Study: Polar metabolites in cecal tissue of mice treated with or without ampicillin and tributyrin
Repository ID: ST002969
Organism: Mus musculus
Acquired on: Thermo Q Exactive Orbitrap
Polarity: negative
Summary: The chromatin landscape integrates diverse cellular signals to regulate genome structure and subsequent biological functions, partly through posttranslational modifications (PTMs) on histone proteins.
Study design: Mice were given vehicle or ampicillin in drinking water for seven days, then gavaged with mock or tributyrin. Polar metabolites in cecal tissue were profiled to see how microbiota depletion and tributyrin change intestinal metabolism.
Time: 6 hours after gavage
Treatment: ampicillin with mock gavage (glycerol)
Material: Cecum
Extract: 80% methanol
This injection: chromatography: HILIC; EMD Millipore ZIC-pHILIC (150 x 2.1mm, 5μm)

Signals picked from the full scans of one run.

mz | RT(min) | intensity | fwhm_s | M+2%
106.041 | 0.14 | 8.0e6 | 8 | -
107.036 | 0.14 | 1.1e6 | 10 | -
65.014 | 0.14 | 5.5e5 | 8 | -
110.036 | 0.14 | 5.4e5 | 10 | -
92.026 | 0.14 | 5.0e5 | 8 | -
145.052 | 0.14 | 4.7e5 | 10 | -
91.030 | 0.14 | 4.2e5 | 8 | -
132.057 | 0.14 | 4.0e5 | 10 | -
106.041 | 0.50 | 8.2e6 | 10 | 1
83.025 | 0.50 | 2.1e6 | 16 | -
107.036 | 0.50 | 1.3e6 | 10 | -
109.041 | 0.50 | 8.4e5 | 14 | -
132.057 | 0.50 | 6.2e5 | 10 | -
145.052 | 0.50 | 5.9e5 | 10 | -
82.041 | 0.50 | 5.8e5 | 36 | -
92.026 | 0.50 | 5.4e5 | 12 | -
110.036 | 0.50 | 5.2e5 | 10 | -
61.988 | 1.09 | 7.5e5 | 28 | -
107.036 | 1.69 | 1.2e6 | 19 | -
82.041 | 1.69 | 5.8e5 | 32 | -
110.036 | 1.69 | 5.2e5 | 32 | -
132.057 | 1.69 | 5.1e5 | 19 | -
92.026 | 1.69 | 4.6e5 | 19 | -
91.030 | 1.69 | 3.9e5 | 21 | -
145.052 | 1.82 | 4.5e5 | 26 | -
701.513 | 1.89 | 3.0e6 | 11 | 11
723.498 | 1.89 | 2.0e6 | 11 | -
751.530 | 1.89 | 1.7e6 | 13 | 23
489.278 | 1.89 | 1.2e6 | 13 | 6
421.227 | 1.91 | 4.4e5 | 18 | -
465.304 | 1.92 | 1.2e8 | 11 | 3
865.503 | 1.92 | 2.0e7 | 13 | 24
817.503 | 1.92 | 6.7e6 | 13 | -
819.518 | 1.92 | 6.6e6 | 13 | 26
473.283 | 1.92 | 6.4e6 | 13 | 6
699.498 | 1.92 | 4.3e6 | 11 | -
727.529 | 1.92 | 2.4e6 | 11 | 29
477.304 | 1.92 | 2.0e6 | 11 | -
841.503 | 1.92 | 1.7e6 | 13 | -
725.513 | 1.92 | 1.6e6 | 11 | -
479.320 | 1.92 | 1.5e6 | 13 | -
793.502 | 1.92 | 1.4e6 | 15 | -
843.518 | 1.92 | 1.3e6 | 13 | -
653.302 | 1.92 | 1.2e6 | 20 | -
791.487 | 1.92 | 6.7e5 | 16 | -
778.541 | 1.92 | 6.6e5 | 13 | -
815.487 | 1.92 | 6.5e5 | 13 | -
750.510 | 1.92 | 6.5e5 | 11 | -
794.536 | 1.92 | 6.2e5 | 13 | -
839.487 | 1.92 | 6.0e5 | 13 | -
491.320 | 1.92 | 5.9e5 | 11 | -
776.523 | 1.92 | 5.6e5 | 13 | -
845.533 | 1.92 | 5.2e5 | 13 | -
493.336 | 1.92 | 4.6e5 | 13 | -
673.482 | 1.92 | 4.4e5 | 11 | -
298.943 | 1.94 | 1.1e6 | 13 | 4
463.289 | 1.95 | 9.1e6 | 11 | -
461.274 | 1.95 | 6.2e5 | 11 | -
770.536 | 1.95 | 4.7e5 | 13 | -
749.586 | 1.95 | 3.8e5 | 13 | -
509.330 | 1.98 | 6.9e5 | 18 | -
507.315 | 1.98 | 6.6e5 | 20 | -
479.284 | 1.98 | 4.8e5 | 18 | -
495.316 | 1.98 | 3.8e5 | 16 | -
654.305 | 1.98 | 3.8e5 | 22 | -
106.041 | 2.00 | 7.5e6 | 26 | -
365.164 | 2.03 | 3.9e5 | 14 | -
651.376 | 2.04 | 5.5e5 | 7 | -
279.164 | 2.06 | 1.6e6 | 14 | -
697.293 | 2.07 | 6.0e6 | 12 | 9
637.361 | 2.07 | 7.2e5 | 7 | -
623.345 | 2.07 | 6.2e5 | 7 | -
665.356 | 2.07 | 5.7e5 | 7 | -
443.247 | 2.07 | 4.4e5 | 12 | -
265.148 | 2.09 | 2.2e7 | 12 | 4
293.179 | 2.09 | 1.8e6 | 16 | 4
309.174 | 2.09 | 1.2e6 | 12 | -
353.200 | 2.09 | 6.5e5 | 11 | 35
321.174 | 2.09 | 4.7e5 | 11 | -
337.206 | 2.09 | 4.0e5 | 16 | -
681.297 | 2.10 | 1.5e7 | 12 | 10
655.422 | 2.10 | 2.4e6 | 12 | 11
640.401 | 2.10 | 1.1e6 | 11 | -
714.454 | 2.10 | 9.4e5 | 9 | 13
441.253 | 2.10 | 8.5e5 | 14 | -
485.280 | 2.10 | 4.5e5 | 14 | -
689.537 | 2.10 | 4.3e5 | 12 | -
529.463 | 2.10 | 4.1e5 | 12 | -
469.284 | 2.10 | 4.0e5 | 14 | -
311.169 | 2.12 | 3.2e7 | 11 | 4
325.184 | 2.12 | 2.5e7 | 14 | 4
297.153 | 2.12 | 1.9e7 | 10 | 5
339.200 | 2.12 | 9.7e6 | 16 | 4
307.159 | 2.12 | 3.0e6 | 9 | 19
293.143 | 2.12 | 1.7e6 | 9 | 23
275.169 | 2.12 | 9.6e5 | 9 | -
269.122 | 2.12 | 7.8e5 | 9 | -
283.137 | 2.12 | 7.4e5 | 10 | 20
279.127 | 2.12 | 6.4e5 | 9 | -
209.085 | 2.12 | 5.6e5 | 9 | -
323.169 | 2.12 | 4.9e5 | 10 | -
386.237 | 2.12 | 4.5e5 | 9 | -
335.190 | 2.12 | 4.4e5 | 12 | 50
183.012 | 2.12 | 4.1e5 | 12 | -
165.041 | 2.12 | 4.0e5 | 16 | -
686.422 | 2.13 | 2.9e6 | 10 | 15
700.437 | 2.13 | 2.4e6 | 10 | 11
736.524 | 2.13 | 1.9e6 | 19 | -
840.557 | 2.13 | 1.7e6 | 9 | -
672.406 | 2.13 | 1.7e6 | 10 | 10
794.506 | 2.13 | 9.5e5 | 21 | -
481.300 | 2.13 | 9.2e5 | 16 | -
795.513 | 2.13 | 8.0e5 | 21 | -
490.358 | 2.13 | 4.6e5 | 10 | -
457.226 | 2.13 | 4.4e5 | 10 | -
655.149 | 2.13 | 3.7e5 | 14 | -
283.264 | 2.15 | 6.4e7 | 14 | 2
403.306 | 2.15 | 2.8e7 | 14 | 4
374.245 | 2.15 | 5.9e6 | 14 | -
303.233 | 2.15 | 5.2e6 | 12 | 3
420.251 | 2.15 | 5.1e6 | 14 | 3
327.233 | 2.15 | 3.6e6 | 10 | -
329.270 | 2.15 | 1.0e6 | 14 | 30
72.986 | 2.15 | 7.7e5 | 16 | -
311.296 | 2.15 | 7.4e5 | 10 | -
329.249 | 2.15 | 5.2e5 | 14 | -
362.237 | 2.15 | 5.0e5 | 10 | -
327.164 | 2.15 | 4.9e5 | 10 | -
311.133 | 2.15 | 4.3e5 | 7 | -
281.143 | 2.15 | 4.0e5 | 10 | -
341.180 | 2.15 | 3.8e5 | 9 | -
388.253 | 2.15 | 3.8e5 | 9 | -
251.096 | 2.15 | 3.7e5 | 9 | -
747.518 | 2.15 | 4.8e7 | 12 | -
745.503 | 2.15 | 6.4e6 | 10 | -
641.573 | 2.15 | 5.1e6 | 12 | 14
687.579 | 2.15 | 3.4e6 | 10 | 14
771.517 | 2.15 | 3.2e6 | 12 | -
769.503 | 2.15 | 1.9e6 | 21 | -
715.610 | 2.15 | 1.8e6 | 10 | 13
658.517 | 2.15 | 1.8e6 | 14 | 9
761.534 | 2.15 | 1.5e6 | 10 | -
639.558 | 2.15 | 1.2e6 | 10 | -
797.534 | 2.15 | 1.1e6 | 21 | -
556.268 | 2.15 | 9.4e5 | 10 | -
534.284 | 2.15 | 8.1e5 | 9 | -
447.333 | 2.15 | 7.5e5 | 14 | -
601.412 | 2.15 | 7.2e5 | 9 | -
719.489 | 2.15 | 6.7e5 | 9 | -
477.343 | 2.15 | 6.4e5 | 14 | -
723.981 | 2.15 | 6.4e5 | 12 | -
733.503 | 2.15 | 4.6e5 | 10 | -
759.519 | 2.15 | 4.0e5 | 9 | -
801.566 | 2.15 | 3.9e5 | 5 | -
848.599 | 2.15 | 3.8e5 | 41 | -
673.480 | 2.15 | 3.8e5 | 39 | -
375.275 | 2.18 | 4.8e7 | 16 | 3
281.249 | 2.18 | 9.0e6 | 12 | -
116.929 | 2.18 | 1.2e6 | 9 | -
107.036 | 2.18 | 1.0e6 | 9 | -
301.217 | 2.18 | 8.4e5 | 12 | -
269.249 | 2.18 | 8.2e5 | 12 | -
305.249 | 2.18 | 7.3e5 | 12 | -
393.278 | 2.18 | 6.9e5 | 9 | 37
417.286 | 2.18 | 4.6e5 | 14 | -
255.106 | 2.18 | 4.5e5 | 9 | -
390.286 | 2.18 | 4.0e5 | 16 | -
332.239 | 2.18 | 3.9e5 | 9 | -
613.542 | 2.18 | 1.2e7 | 12 | 10
459.203 | 2.18 | 7.1e6 | 14 | 5
695.565 | 2.18 | 4.3e6 | 9 | 11
605.406 | 2.18 | 3.9e6 | 9 | 9
659.547 | 2.18 | 2.5e6 | 10 | 12
723.595 | 2.18 | 2.0e6 | 9 | -
611.526 | 2.18 | 1.9e6 | 12 | -
449.312 | 2.18 | 1.4e6 | 16 | -
609.510 | 2.18 | 1.1e6 | 12 | -
798.542 | 2.18 | 9.7e5 | 10 | -
671.466 | 2.18 | 9.4e5 | 34 | -
637.543 | 2.18 | 8.5e5 | 10 | -
656.501 | 2.18 | 7.1e5 | 10 | -
556.304 | 2.18 | 7.0e5 | 9 | -
868.571 | 2.18 | 6.9e5 | 21 | -
492.310 | 2.18 | 5.8e5 | 9 | -
695.466 | 2.18 | 5.8e5 | 10 | -
654.486 | 2.18 | 5.0e5 | 12 | -
554.291 | 2.18 | 4.9e5 | 10 | -
627.154 | 2.18 | 4.0e5 | 10 | -
255.233 | 2.21 | 9.7e7 | 14 | 1
279.233 | 2.21 | 9.4e6 | 14 | -
61.988 | 2.21 | 1.4e6 | 10 | -
347.244 | 2.21 | 8.4e5 | 16 | -
365.246 | 2.21 | 7.3e5 | 9 | 36
271.228 | 2.21 | 6.3e5 | 10 | -
236.096 | 2.21 | 5.6e5 | 9 | -
128.010 | 2.21 | 5.3e5 | 14 | -
419.302 | 2.21 | 4.4e5 | 16 | -
748.527 | 2.21 | 5.0e7 | 10 | -
746.513 | 2.21 | 3.3e7 | 10 | -
772.529 | 2.21 | 1.6e7 | 10 | -
774.543 | 2.21 | 1.5e7 | 10 | -
585.510 | 2.21 | 1.1e7 | 10 | 8
790.539 | 2.21 | 8.4e6 | 10 | -
528.273 | 2.21 | 6.5e6 | 10 | -
788.523 | 2.21 | 6.0e6 | 10 | -
506.289 | 2.21 | 4.6e6 | 10 | -
770.512 | 2.21 | 3.7e6 | 10 | -
667.533 | 2.21 | 3.1e6 | 9 | 12
778.576 | 2.21 | 3.0e6 | 10 | 19
630.486 | 2.21 | 2.4e6 | 12 | 11
552.274 | 2.21 | 2.2e6 | 9 | 15
794.570 | 2.21 | 1.7e6 | 10 | 16
504.273 | 2.21 | 1.6e6 | 9 | -
844.571 | 2.21 | 1.4e6 | 25 | -
786.509 | 2.21 | 1.2e6 | 9 | -
744.500 | 2.21 | 1.2e6 | 10 | -
526.258 | 2.21 | 1.1e6 | 9 | -
694.568 | 2.21 | 1.0e6 | 9 | -
870.588 | 2.21 | 1.0e6 | 19 | 30
760.528 | 2.21 | 8.1e5 | 12 | -
708.499 | 2.21 | 7.8e5 | 10 | -
666.537 | 2.21 | 7.4e5 | 10 | -
510.320 | 2.21 | 6.5e5 | 9 | -
616.399 | 2.21 | 6.0e5 | 10 | -
866.555 | 2.21 | 5.8e5 | 18 | -
780.554 | 2.21 | 4.9e5 | 9 | -
583.495 | 2.21 | 4.2e5 | 10 | -
732.497 | 2.21 | 4.0e5 | 10 | -
756.555 | 2.21 | 4.0e5 | 28 | -
814.538 | 2.21 | 3.7e5 | 9 | -
239.060 | 2.24 | 3.2e6 | 14 | -
253.217 | 2.24 | 2.1e6 | 12 | -
297.243 | 2.24 | 1.1e6 | 18 | -
223.028 | 2.24 | 8.0e5 | 18 | -
277.217 | 2.24 | 6.0e5 | 12 | -
240.059 | 2.24 | 4.3e5 | 12 | -
722.514 | 2.24 | 4.2e7 | 10 | 25
750.544 | 2.24 | 2.8e7 | 10 | 17
766.539 | 2.24 | 2.1e7 | 12 | 15
764.524 | 2.24 | 1.4e7 | 10 | -
720.498 | 2.24 | 1.1e7 | 10 | -
742.540 | 2.24 | 1.0e7 | 14 | 22
762.509 | 2.24 | 9.7e6 | 12 | -
740.524 | 2.24 | 9.2e6 | 12 | -
738.509 | 2.24 | 8.4e6 | 12 | -
726.545 | 2.24 | 6.2e6 | 12 | 18
700.529 | 2.24 | 4.9e6 | 12 | 13
698.514 | 2.24 | 4.7e6 | 12 | -
854.592 | 2.24 | 4.0e6 | 19 | -
447.134 | 2.24 | 3.6e6 | 14 | -
736.492 | 2.24 | 1.9e6 | 12 | -
850.561 | 2.24 | 1.9e6 | 19 | -
716.524 | 2.24 | 1.7e6 | 18 | -
734.512 | 2.24 | 8.5e5 | 12 | -
760.493 | 2.24 | 6.0e5 | 12 | -
694.482 | 2.24 | 5.7e5 | 11 | -
449.152 | 2.24 | 5.6e5 | 12 | -
696.498 | 2.24 | 5.3e5 | 12 | -
669.437 | 2.24 | 4.6e5 | 10 | -
838.597 | 2.24 | 4.1e5 | 16 | -
718.482 | 2.24 | 3.9e5 | 10 | -
301.238 | 2.27 | 1.1e6 | 14 | -
241.217 | 2.27 | 9.6e5 | 11 | -
714.509 | 2.27 | 3.7e6 | 14 | -
852.576 | 2.27 | 2.2e6 | 19 | -
843.560 | 2.27 | 9.3e5 | 21 | -
847.591 | 2.27 | 8.1e5 | 32 | -
672.498 | 2.27 | 6.9e5 | 12 | -
712.493 | 2.27 | 6.7e5 | 14 | -
557.478 | 2.27 | 6.0e5 | 11 | -
227.202 | 2.29 | 3.0e6 | 14 | -
826.561 | 2.30 | 6.7e6 | 19 | -
856.604 | 2.30 | 1.0e6 | 21 | 22
845.575 | 2.30 | 7.4e5 | 23 | -
717.528 | 2.30 | 6.3e5 | 16 | -
269.139 | 2.32 | 1.4e6 | 11 | -
269.212 | 2.32 | 4.9e5 | 14 | -
299.259 | 2.32 | 4.2e5 | 19 | -
802.561 | 2.33 | 1.7e7 | 21 | -
804.576 | 2.33 | 1.0e7 | 23 | 13
830.592 | 2.33 | 6.4e6 | 21 | 24
828.576 | 2.33 | 5.5e6 | 19 | -
555.273 | 2.33 | 1.9e6 | 14 | -
842.556 | 2.33 | 1.8e6 | 25 | -
846.587 | 2.33 | 1.7e6 | 28 | -
800.546 | 2.33 | 1.5e6 | 21 | -
824.546 | 2.33 | 1.5e6 | 18 | -
788.581 | 2.33 | 4.3e5 | 18 | -
812.581 | 2.33 | 3.8e5 | 18 | -
295.228 | 2.35 | 1.3e6 | 14 | -
60.009 | 2.35 | 1.2e6 | 37 | -
257.176 | 2.35 | 4.7e5 | 12 | -
193.090 | 2.35 | 3.8e5 | 9 | -
818.556 | 2.36 | 4.6e6 | 25 | -
820.571 | 2.36 | 2.6e6 | 28 | 12
509.289 | 2.36 | 5.8e5 | 14 | -
816.577 | 2.36 | 3.7e5 | 27 | -
199.170 | 2.38 | 1.8e6 | 12 | -
777.548 | 2.39 | 1.1e6 | 16 | -
621.401 | 2.39 | 7.5e5 | 14 | -
697.481 | 2.39 | 5.2e5 | 21 | -
816.542 | 2.39 | 4.7e5 | 25 | -
185.155 | 2.41 | 7.0e5 | 12 | -
507.273 | 2.42 | 6.3e5 | 14 | -
483.273 | 2.42 | 4.6e5 | 14 | -
311.223 | 2.44 | 5.9e5 | 14 | -
857.519 | 2.48 | 7.0e6 | 16 | -
171.139 | 2.50 | 8.4e6 | 13 | -
65.014 | 2.50 | 7.2e5 | 7 | -
92.026 | 2.50 | 5.9e5 | 11 | -
107.045 | 2.50 | 5.0e5 | 7 | -
68.014 | 2.50 | 4.0e5 | 13 | -
834.528 | 2.51 | 9.1e6 | 20 | -
861.550 | 2.51 | 5.1e6 | 18 | 21
810.530 | 2.51 | 5.0e6 | 22 | -
859.534 | 2.51 | 4.6e6 | 16 | -
838.561 | 2.51 | 1.7e6 | 22 | 15
855.504 | 2.51 | 1.5e6 | 18 | -
833.519 | 2.54 | 7.8e6 | 16 | -
831.504 | 2.54 | 6.1e5 | 16 | -
808.512 | 2.54 | 5.1e5 | 22 | -
253.145 | 2.56 | 4.4e5 | 11 | -
807.503 | 2.57 | 5.2e5 | 16 | -
784.514 | 2.57 | 5.0e5 | 20 | -
173.118 | 2.59 | 4.1e5 | 9 | -
788.546 | 2.60 | 6.7e6 | 22 | -
786.530 | 2.60 | 4.6e6 | 20 | -
760.515 | 2.60 | 7.8e5 | 20 | -
157.123 | 2.65 | 5.8e6 | 9 | -
106.041 | 2.68 | 1.6e7 | 7 | -
107.036 | 2.68 | 1.4e6 | 7 | -
109.041 | 2.68 | 1.0e6 | 22 | -
145.052 | 2.68 | 7.6e5 | 7 | -
110.036 | 2.68 | 7.4e5 | 11 | -
132.057 | 2.68 | 6.8e5 | 7 | -
91.030 | 2.68 | 6.2e5 | 9 | -
120.057 | 2.68 | 5.4e5 | 7 | -
133.052 | 2.68 | 4.5e5 | 7 | -
130.041 | 2.68 | 4.1e5 | 7 | -
121.052 | 2.68 | 3.9e5 | 7 | -
747.566 | 2.72 | 4.7e6 | 18 | 12
745.553 | 2.72 | 6.7e5 | 20 | -
616.471 | 2.72 | 4.4e5 | 18 | -
151.040 | 2.74 | 1.3e6 | 9 | -
270.117 | 2.74 | 1.2e6 | 11 | 4
274.124 | 2.74 | 6.4e5 | 11 | 6
763.561 | 2.75 | 1.9e6 | 16 | 19
187.098 | 2.77 | 6.1e5 | 11 | -
169.087 | 2.77 | 4.3e5 | 9 | -
159.103 | 2.77 | 4.0e5 | 14 | -
143.108 | 2.80 | 7.1e6 | 9 | -
579.391 | 2.81 | 3.1e6 | 11 | 8
121.030 | 2.83 | 9.1e5 | 9 | -
258.117 | 2.83 | 6.2e5 | 11 | -
168.030 | 2.83 | 5.3e5 | 7 | -
127.113 | 2.83 | 4.7e5 | 5 | -
329.190 | 2.83 | 4.5e5 | 7 | -
568.362 | 2.84 | 2.6e7 | 9 | 6
564.331 | 2.84 | 7.1e6 | 9 | -
584.357 | 2.84 | 6.8e6 | 9 | 7
566.347 | 2.84 | 6.3e6 | 9 | -
498.290 | 2.84 | 4.7e6 | 7 | -
512.269 | 2.84 | 3.3e6 | 7 | -
554.316 | 2.84 | 2.3e6 | 7 | -
528.310 | 2.84 | 2.0e6 | 9 | -
582.342 | 2.84 | 1.6e6 | 9 | -
588.331 | 2.84 | 1.5e6 | 7 | -
508.341 | 2.84 | 1.0e6 | 9 | -
554.347 | 2.84 | 9.7e5 | 9 | -
497.334 | 2.84 | 6.6e5 | 5 | -
487.306 | 2.84 | 5.8e5 | 9 | 23
612.332 | 2.84 | 5.4e5 | 7 | -
496.274 | 2.84 | 4.9e5 | 14 | -
506.325 | 2.84 | 4.6e5 | 9 | -
604.326 | 2.84 | 4.3e5 | 9 | -
463.284 | 2.84 | 3.8e5 | 9 | -
115.077 | 2.86 | 1.2e7 | 7 | -
248.080 | 2.86 | 2.6e6 | 7 | -
237.124 | 2.86 | 2.4e6 | 9 | -
242.176 | 2.86 | 2.0e6 | 7 | -
112.986 | 2.86 | 1.8e6 | 7 | -
348.102 | 2.86 | 1.5e6 | 9 | -
129.092 | 2.86 | 1.5e6 | 7 | -
145.087 | 2.86 | 1.4e6 | 7 | -
188.039 | 2.86 | 1.1e6 | 7 | -
215.093 | 2.86 | 9.3e5 | 7 | -
171.103 | 2.86 | 8.8e5 | 7 | -
129.056 | 2.86 | 8.5e5 | 7 | -
138.020 | 2.86 | 6.7e5 | 7 | -
207.060 | 2.86 | 6.4e5 | 7 | -
202.109 | 2.86 | 5.9e5 | 5 | -
241.072 | 2.86 | 5.7e5 | 7 | -
261.134 | 2.86 | 4.7e5 | 9 | -
225.017 | 2.86 | 4.7e5 | 7 | -
159.066 | 2.86 | 4.6e5 | 7 | -
154.087 | 2.86 | 4.6e5 | 7 | -
277.129 | 2.86 | 4.4e5 | 7 | -
217.108 | 2.86 | 4.4e5 | 7 | -
514.285 | 2.86 | 8.2e7 | 7 | 3
540.331 | 2.86 | 4.9e7 | 7 | 5
